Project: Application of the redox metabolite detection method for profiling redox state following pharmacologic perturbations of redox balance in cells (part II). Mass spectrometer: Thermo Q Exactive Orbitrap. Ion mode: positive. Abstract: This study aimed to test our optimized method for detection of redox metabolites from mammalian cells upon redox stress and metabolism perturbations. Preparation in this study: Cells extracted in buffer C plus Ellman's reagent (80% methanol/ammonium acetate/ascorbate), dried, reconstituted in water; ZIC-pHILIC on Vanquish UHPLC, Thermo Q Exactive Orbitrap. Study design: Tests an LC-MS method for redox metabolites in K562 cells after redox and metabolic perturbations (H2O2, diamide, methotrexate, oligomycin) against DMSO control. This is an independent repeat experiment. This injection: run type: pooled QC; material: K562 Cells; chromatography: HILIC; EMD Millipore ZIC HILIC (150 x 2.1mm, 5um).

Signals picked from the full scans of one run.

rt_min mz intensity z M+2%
4.45 218.138 1.3e7 1 -
4.45 413.982 4.1e6 - -
4.48 810.979 4.4e6 1 -
4.48 117.085 3.6e6 - -
4.48 418.008 1.2e6 - -
4.52 417.996 1.2e6 - -
4.55 114.066 3.4e7 1 -
4.55 809.976 1.2e7 - -
4.55 117.085 6.5e6 1 -
4.55 414.042 2.1e6 - -
4.59 414.005 7.7e8 1 8
4.62 378.968 6.5e6 1 -
4.62 414.034 5.2e6 1 -
4.62 414.028 3.5e6 - -
4.62 414.050 1.4e6 - -
4.70 220.117 2.1e8 1 1
4.70 413.976 4.8e6 - -
4.70 202.107 4.5e6 1 -
4.70 184.096 1.6e6 - -
4.73 245.095 7.5e6 1 4
4.73 511.137 1.3e6 1 -
4.77 353.115 1.8e8 1 4
4.77 198.087 2.2e7 1 -
4.77 309.126 1.9e7 1 5
4.77 160.042 3.6e6 1 4
4.77 166.078 1.2e6 - -
4.80 166.086 2.2e8 1 -
4.80 120.081 1.4e8 1 -
4.80 687.213 5.3e6 1 12
4.80 562.057 5.1e6 1 7
4.80 172.106 4.9e6 - -
4.80 103.054 3.6e6 1 -
4.80 79.021 2.8e6 - -
4.80 149.059 2.4e6 1 -
4.80 126.101 2.3e6 - -
4.80 398.976 2.0e6 - -
4.80 131.049 1.6e6 - -
4.80 158.117 1.3e6 - -
4.80 337.030 1.2e6 - -
4.84 176.113 1.2e7 - -
4.84 129.104 5.8e6 - -
4.84 171.076 3.7e6 1 -
4.84 166.079 1.4e6 - -
4.84 166.094 1.3e6 - -
4.91 146.081 1.4e6 - -
4.98 418.960 2.3e7 1 7
4.98 814.932 8.6e6 1 23
4.98 294.154 2.3e6 1 -
5.01 434.934 2.9e6 1 -
5.01 118.086 1.5e6 - -
5.16 112.050 1.8e6 1 -
5.16 130.159 1.8e6 - -
5.19 86.096 3.8e6 - -
5.19 141.066 2.8e6 - -
5.23 133.105 2.1e6 - -
5.23 142.062 1.3e6 - -
5.30 124.087 3.8e6 - -
5.30 528.073 2.6e6 1 7
5.30 136.062 1.2e6 1 -
5.33 209.092 5.0e6 1 -
5.33 118.086 2.3e6 - -
5.33 836.913 1.6e6 1 26
5.33 192.065 1.4e6 1 -
5.37 132.102 1.8e8 - -
5.37 86.096 5.2e7 1 -
5.37 74.096 8.1e6 - -
5.37 139.119 4.0e6 - -
5.37 171.113 3.5e6 1 -
5.37 87.100 2.8e6 - -
5.44 133.105 1.1e7 - -
5.48 259.103 1.8e6 1 -
5.55 162.076 2.4e6 - -
5.62 204.123 1.2e8 1 1
5.62 130.159 1.9e6 - -
5.65 204.119 1.4e6 - -
5.69 162.076 6.9e6 1 -
5.76 112.050 2.3e6 1 -
5.76 130.159 2.2e6 - -
5.76 130.086 1.4e6 - -
5.80 132.102 1.6e8 1 -
5.80 86.096 5.7e7 1 -
5.80 127.061 9.0e6 1 -
5.80 139.119 3.2e6 - -
5.83 118.081 1.2e6 - -
5.91 118.086 2.3e8 1 -
5.91 119.089 1.3e7 1 -
5.91 235.165 3.8e6 1 -
5.94 130.159 2.3e6 1 -
5.94 248.149 1.3e6 1 -
6.01 104.053 1.4e6 - -
6.05 86.096 8.3e6 - -
6.08 133.072 3.0e6 1 -
6.12 155.054 1.2e7 1 -
6.16 150.058 5.5e7 1 5
6.16 188.070 2.9e7 1 -
6.16 205.097 2.8e7 1 -
6.16 133.032 1.1e7 1 4
6.16 146.165 3.9e6 - -
6.16 156.072 3.1e6 - -
6.16 227.079 2.7e6 1 -
6.16 216.134 1.8e6 - -
6.16 199.107 1.5e6 - -
6.19 192.050 1.2e6 1 -
6.30 146.165 3.9e6 - -
6.30 282.119 3.7e6 1 -
6.37 335.105 9.2e6 1 4
6.37 219.097 4.9e6 1 -
6.41 241.079 4.6e6 1 -
6.41 280.138 2.2e6 - -
6.41 687.214 1.7e6 1 -
6.41 255.108 1.3e6 - -
6.45 130.050 8.0e7 1 1
6.45 388.986 9.5e6 1 -
6.45 653.103 8.7e6 1 14
6.45 367.004 7.7e6 1 9
6.45 259.092 6.0e6 1 -
6.45 141.066 4.1e6 1 -
6.45 84.044 3.4e6 - -
6.45 211.069 1.6e6 - -
6.45 404.960 1.5e6 - -
6.45 123.055 1.4e6 - -
6.45 675.084 1.3e6 1 -
6.45 348.994 1.2e6 - -
6.48 189.087 1.3e6 1 -
6.52 204.134 3.4e6 1 -
6.55 148.060 1.3e6 - -
6.59 139.050 5.1e6 1 -
6.59 205.118 2.6e6 1 -
6.63 152.056 1.4e6 - -
6.63 205.082 1.2e6 1 -
6.66 228.097 2.5e6 1 -
6.70 227.086 4.2e6 1 -
6.74 74.096 5.5e6 - -
6.74 148.097 2.3e6 1 -
6.74 157.061 1.8e6 1 -
6.74 160.017 1.2e6 1 -
6.77 104.070 2.2e6 1 -
6.84 146.165 5.0e6 - -
6.84 72.081 3.8e6 - -
6.88 182.048 1.5e6 - -
6.92 282.083 2.7e6 1 -
6.95 118.086 5.9e7 1 -
6.95 124.100 1.9e6 - -
7.10 156.102 1.9e6 1 -
7.10 130.159 1.8e6 1 -
7.13 116.070 1.7e8 - -
7.13 122.084 2.5e6 - -
7.21 116.066 3.4e6 - -
7.21 203.139 1.9e6 1 -
7.24 117.074 4.0e7 1 -
7.24 70.065 1.3e7 1 -
7.24 138.052 4.5e6 1 -
7.24 116.066 4.4e6 - -
7.24 116.074 3.2e6 - -
7.24 368.166 2.6e6 1 -
7.24 160.034 1.6e6 1 -
7.24 116.104 1.3e6 - -
7.28 118.075 3.3e6 1 -
7.28 241.154 2.8e6 1 -
7.28 117.067 2.5e6 - -
7.28 116.038 1.2e6 - -
7.28 231.133 1.2e6 1 -
7.31 116.075 2.7e6 - -
7.31 116.077 1.4e6 - -
7.31 158.092 1.2e6 - -
7.31 189.123 1.2e6 1 -
7.35 146.165 9.9e6 - -
7.35 74.096 5.8e6 - -
7.35 129.138 1.3e6 - -
7.39 343.233 1.4e6 1 -
7.42 170.092 3.6e7 1 1
7.42 350.977 1.2e6 - -
7.46 182.081 6.9e7 1 -
7.46 165.054 1.9e7 1 1
7.46 136.076 1.3e7 1 -
7.46 123.044 5.7e6 1 -
7.46 147.044 3.4e6 1 -
7.46 119.049 3.1e6 1 -
7.46 204.063 3.0e6 1 -
7.46 206.102 1.9e6 - -
7.49 192.108 3.0e6 - -
7.49 229.154 2.2e6 1 -
7.49 250.050 1.6e6 - -
7.57 146.081 1.7e6 1 -
7.71 162.112 1.5e8 1 1
7.71 160.133 9.0e6 1 1
7.75 146.117 2.3e7 1 -
7.78 175.107 3.3e6 - -
7.82 144.102 2.0e6 1 7
7.86 810.131 1.3e6 1 11
7.86 385.128 1.3e6 1 -
7.89 170.092 5.5e6 - -
7.89 197.089 3.6e6 1 4
7.93 203.052 2.2e7 1 1
7.93 146.165 1.0e7 - -
7.93 234.077 3.4e6 1 6
7.93 232.042 2.1e6 1 -
7.93 198.089 2.0e6 1 -
7.93 214.032 1.9e6 1 -
7.93 180.086 1.5e6 1 -
8.00 188.035 2.4e6 1 -
8.00 173.092 2.2e6 1 -
8.00 104.070 2.0e6 1 -
8.04 166.053 6.3e6 1 5
8.15 118.086 3.8e6 - -
8.15 247.078 1.3e6 1 -
8.18 168.077 1.5e6 1 -
8.25 205.068 1.6e7 1 1
8.25 247.057 1.1e6 - -
8.33 319.004 9.3e7 1 9
8.33 340.986 1.3e7 1 8
8.33 637.002 9.3e6 1 18
8.33 300.994 4.5e6 1 9
8.33 356.960 1.7e6 1 14
8.36 118.086 3.5e6 - -
8.36 130.159 1.6e6 - -
8.36 658.984 1.4e6 1 19
8.36 323.012 1.3e6 - -
8.40 247.139 5.6e6 1 -
8.40 171.113 2.8e6 - -
8.40 148.097 1.6e6 - -
8.47 194.102 4.8e6 1 -
8.47 276.195 3.7e6 1 -
8.47 132.065 2.3e6 - -
8.47 237.107 1.6e6 1 -
8.47 205.118 1.5e6 1 -
8.47 364.062 1.2e6 - -
8.50 174.039 1.3e7 1 -
8.50 192.050 1.0e7 1 -
8.50 183.086 4.5e6 1 -
8.50 149.023 3.5e6 1 -
8.50 239.138 2.3e6 1 -
8.50 104.070 2.1e6 - -
8.50 338.341 1.7e6 1 -
8.50 146.045 1.6e6 - -
8.50 314.084 1.3e6 - -
8.50 187.107 1.3e6 1 -
8.50 401.213 1.3e6 1 -
8.50 156.029 1.2e6 - -
8.50 165.075 1.2e6 - -
8.50 209.076 1.2e6 - -
8.54 198.097 5.0e7 1 1
8.54 180.086 1.6e7 1 -
8.54 210.060 6.2e6 1 -
8.54 145.049 5.4e6 1 -
8.54 85.028 3.5e6 - -
8.54 162.076 3.3e6 - -
8.54 274.091 3.0e6 1 -
8.54 127.039 2.8e6 - -
8.54 711.068 2.7e6 1 -
8.54 338.049 2.5e6 - -
8.54 163.060 2.4e6 1 -
8.54 226.128 2.1e6 1 -
8.54 190.034 1.8e6 - -
8.54 225.071 1.5e6 - -
8.54 709.071 1.3e6 - -
8.54 97.028 1.2e6 - -
8.54 196.073 1.2e6 - -
8.54 208.045 1.2e6 - -
8.58 212.095 5.9e7 1 4
8.58 156.076 2.4e7 - -
8.58 383.115 4.4e6 1 -
8.58 713.065 3.2e6 1 72
8.58 114.055 2.1e6 - -
8.58 340.046 2.0e6 - -
8.58 717.059 1.7e6 - -
8.58 204.043 1.7e6 - -
8.58 263.073 1.5e6 - -
8.58 336.052 1.4e6 - -
8.58 144.065 1.2e6 - -
8.58 446.052 1.1e6 - -
8.61 120.065 9.4e7 1 -
8.61 203.052 7.0e7 1 1
8.61 102.055 1.3e7 1 -
8.61 74.060 7.9e6 - -
8.61 229.118 7.6e6 1 -
8.61 232.042 6.8e6 1 -
8.61 184.073 5.4e6 1 -
8.61 176.091 2.5e6 1 -
8.61 244.078 2.1e6 - -
8.61 375.198 1.8e6 1 -
8.61 310.112 1.6e6 - -
8.61 391.101 1.5e6 - -
8.61 214.032 1.5e6 - -
8.61 125.076 1.5e6 - -
8.61 219.133 1.2e6 - -
8.65 146.165 1.2e7 1 -
8.65 110.071 8.4e6 1 -
8.65 157.080 8.1e6 1 -
8.65 165.088 4.0e6 - -
8.65 178.058 1.9e6 - -
8.65 234.076 1.8e6 - -
8.65 157.074 1.2e6 - -
8.68 441.162 6.6e6 1 -
8.68 114.066 3.9e6 - -
8.68 129.138 1.6e6 - -
8.72 258.109 3.7e8 1 1
8.72 280.091 1.2e7 1 -
8.72 133.073 9.9e6 - -
8.75 515.212 6.7e6 1 -
8.75 104.107 1.8e6 - -
8.75 132.086 1.2e6 - -
8.75 537.194 1.2e6 - -
8.79 132.076 1.6e9 1 -
8.79 389.179 2.0e7 1 -
8.79 115.050 1.9e6 - -
8.83 90.055 4.3e7 1 -
8.83 263.145 4.3e7 1 -
8.83 133.073 1.6e7 1 -
8.83 132.082 1.2e7 - -
8.83 132.081 1.0e7 - -
8.83 132.084 5.5e6 - -
8.83 132.117 3.4e6 - -
8.83 132.037 2.6e6 - -
8.86 132.066 3.8e7 1 1
8.86 343.164 1.4e6 - -
8.90 86.060 4.3e6 - -
8.90 141.999 3.8e6 - -
8.90 132.035 2.5e6 - -
8.90 114.055 1.8e6 - -
8.93 129.066 2.5e7 1 -
8.97 132.067 6.9e7 - -
8.97 110.071 6.1e6 1 -
8.97 355.067 3.4e6 1 -
8.97 230.095 2.9e6 1 -
8.97 232.042 1.8e6 - -
8.97 194.102 1.5e6 - -
8.97 123.988 1.4e6 - -
8.97 176.091 1.3e6 - -
9.01 156.076 8.1e7 1 1
9.01 203.052 1.5e7 1 -
9.01 301.126 5.4e6 1 -
9.01 165.088 3.2e6 - -
9.01 297.056 2.6e6 - -
9.01 192.039 1.8e6 - -
9.01 298.115 1.1e6 - -
9.04 170.057 8.9e7 1 1
9.04 339.107 9.5e6 - -
9.04 348.069 5.4e6 1 -
9.04 325.126 4.3e6 - -
9.04 74.096 3.7e6 - -
9.04 72.081 1.5e6 - -
9.08 229.118 1.7e7 1 -
9.08 398.168 2.6e6 1 -
9.08 316.126 2.1e6 - -
9.11 664.115 3.6e7 1 6
9.11 84.044 2.0e7 - -
9.11 131.053 1.5e7 - -
9.11 332.561 1.2e7 2 -
9.11 146.092 7.5e6 1 -
9.11 101.071 5.1e6 - -
9.11 169.058 3.8e6 - -
9.11 542.068 1.5e6 1 -
9.11 73.790 1.1e6 - -
9.15 123.055 4.1e6 - -
9.18 130.050 3.7e8 1 1
9.18 110.027 6.2e6 - -
9.18 147.082 3.2e6 - -
9.18 131.047 1.2e6 - -
9.22 147.076 4.9e8 1 1
9.22 148.073 4.2e6 - -
9.22 522.120 1.7e6 - -
9.22 102.055 1.6e6 - -
9.22 130.056 1.3e6 - -
9.26 147.071 4.3e6 - -
9.26 130.045 2.6e6 - -
9.26 130.046 2.4e6 - -
9.29 126.022 1.0e8 1 4
9.29 177.039 1.7e7 - -
9.29 251.036 7.6e6 1 10
9.29 147.083 2.3e6 - -
9.29 501.065 1.7e6 - -
9.33 133.061 1.0e8 1 1
9.33 90.055 1.6e7 - -
9.33 129.018 2.2e6 - -
9.33 473.119 2.2e6 1 -
9.33 508.104 1.5e6 - -
9.36 87.055 1.2e7 1 -
9.36 116.034 8.5e6 1 -
9.36 361.182 2.9e6 1 -
9.40 90.055 4.5e7 1 -
9.40 141.018 7.2e6 1 -
9.40 86.060 2.3e6 1 14
9.40 178.042 1.7e6 - -
9.40 95.013 1.5e6 - -
9.40 773.075 1.3e6 1 26
9.40 88.039 1.2e6 - -
9.43 155.042 2.9e6 1 -
9.43 194.066 2.8e6 1 -
9.43 148.004 2.0e6 - -
9.43 398.032 1.2e6 - -
9.43 523.048 1.2e6 - -
9.47 333.085 8.3e7 1 4
9.47 104.070 2.5e7 1 -
9.47 199.021 1.3e7 1 -
9.47 227.113 9.6e6 1 -
9.47 87.044 5.1e6 1 -
9.47 537.041 1.4e6 1 -
9.47 375.040 1.3e6 1 -
9.50 355.067 3.5e6 1 -
